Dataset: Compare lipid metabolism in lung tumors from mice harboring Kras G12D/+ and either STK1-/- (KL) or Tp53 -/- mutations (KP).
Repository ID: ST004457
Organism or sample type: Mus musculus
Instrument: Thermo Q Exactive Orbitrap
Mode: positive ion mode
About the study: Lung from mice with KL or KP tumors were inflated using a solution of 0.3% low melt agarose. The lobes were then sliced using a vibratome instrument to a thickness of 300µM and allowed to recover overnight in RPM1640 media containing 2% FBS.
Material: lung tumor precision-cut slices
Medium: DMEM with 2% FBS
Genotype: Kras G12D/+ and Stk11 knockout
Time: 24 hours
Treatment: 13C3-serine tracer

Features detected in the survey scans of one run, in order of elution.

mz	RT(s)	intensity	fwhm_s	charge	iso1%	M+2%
433.331	452	9.6e5	5	1	29	-
473.323	452	8.6e5	5	1	24	-
438.379	452	5.6e5	6	-	-	-
531.411	454	3.7e6	5	1	25	5
286.310	454	1.2e6	8	1	20	-
553.394	454	7.6e5	5	1	28	-
329.245	454	4.9e5	5	1	25	-
411.369	454	2.4e6	7	1	23	3
335.294	454	1.6e6	6	1	22	-
529.399	454	1.3e6	5	1	41	-
572.371	455	9.3e5	6	1	35	-
482.405	455	8.2e5	5	1	23	-
694.465	455	1.4e6	5	1	41	11
390.277	455	4.9e5	5	1	19	-
716.448	455	4.8e5	9	-	-	-
362.302	456	2.2e6	5	1	23	-
399.369	456	6.9e5	6	1	27	-
327.253	456	6.6e5	6	1	27	-
389.268	456	5.8e5	8	-	-	-
515.387	456	3.5e6	5	1	28	4
638.439	456	9.8e5	5	1	43	9
537.368	456	7.6e5	5	1	27	-
435.346	457	1.1e6	6	1	31	-
646.407	457	1.0e6	6	1	30	-
624.387	457	5.7e5	6	1	36	-
477.393	457	5.6e5	8	1	27	-
660.422	457	4.9e5	7	1	33	-
417.336	458	3.3e6	6	1	29	4
457.328	458	2.4e6	8	1	28	4
379.238	458	3.1e6	5	1	25	3
399.325	458	1.5e6	7	1	30	-
362.211	458	1.3e6	5	1	25	-
250.086	458	1.3e6	5	1	22	-
716.551	458	5.5e5	5	1	40	-
255.232	459	6.1e5	7	1	19	-
303.232	459	5.3e5	6	1	24	-
578.381	459	5.2e5	7	1	35	-
357.347	459	7.0e5	7	1	27	-
597.520	460	1.4e6	6	1	36	9
579.509	460	1.1e6	8	1	35	9
348.289	460	2.1e6	5	1	23	-
438.378	460	7.1e5	5	-	-	-
434.311	460	5.3e5	5	1	22	-
693.454	461	3.8e6	5	-	-	-
688.499	461	3.4e6	6	1	42	9
619.501	461	1.9e6	5	1	32	-
530.324	461	1.7e6	5	1	29	-
384.193	461	8.0e5	6	1	23	-
509.345	461	6.6e5	4	-	-	-
349.259	461	5.7e5	37	1	17	-
353.245	461	2.1e6	5	1	22	-
502.290	461	1.5e6	6	1	24	-
704.447	462	4.6e6	5	1	35	8
522.319	462	5.9e5	6	1	35	-
473.340	462	1.6e6	5	1	25	-
566.381	462	7.5e5	6	1	31	-
365.277	462	7.4e5	9	1	18	-
462.353	462	5.9e5	4	1	20	-
427.245	462	5.4e5	6	1	29	-
532.338	462	4.7e5	5	1	24	-
351.250	463	4.4e6	5	1	21	3
602.371	463	1.0e6	5	1	29	15
672.421	463	9.5e5	25	1	37	12
355.252	463	8.4e5	6	1	19	-
311.258	463	7.4e5	7	1	23	-
344.262	463	5.8e5	12	1	25	-
642.363	463	5.7e5	5	1	30	-
620.380	463	4.9e5	5	1	34	-
329.268	463	2.0e6	9	1	21	-
672.525	463	6.6e5	5	1	34	-
429.318	464	6.1e5	5	1	23	-
594.376	464	6.0e5	6	1	33	-
536.334	464	5.4e5	6	1	43	-
301.211	465	2.2e6	8	1	17	-
439.377	465	5.0e5	7	1	35	-
405.263	466	8.7e5	8	1	27	-
439.314	466	8.3e5	4	-	-	-
317.247	466	6.4e5	5	1	21	-
385.292	466	4.9e6	5	1	20	2
580.397	466	1.1e6	6	-	-	-
269.247	466	7.6e5	6	1	20	-
594.353	466	5.9e5	6	1	29	-
363.310	467	2.9e6	5	1	21	3
572.371	467	2.3e6	6	1	33	5
380.337	467	5.3e5	5	-	-	-
401.341	467	5.1e5	5	1	43	-
628.499	468	8.7e5	5	1	35	9
394.352	468	4.9e5	6	-	-	-
415.248	468	9.7e5	5	1	19	-
410.293	469	3.9e6	5	1	21	5
389.268	469	1.5e6	5	1	23	-
356.315	469	1.3e6	5	1	28	-
660.423	469	1.1e6	6	1	47	-
545.361	469	7.7e5	8	1	27	-
510.355	470	4.6e6	5	1	27	4
514.380	470	1.2e6	6	-	-	-
532.338	470	8.9e5	6	1	33	-
454.277	470	7.9e5	13	1	25	-
556.397	471	1.6e6	6	1	29	5
327.232	471	1.1e6	2	1	27	-
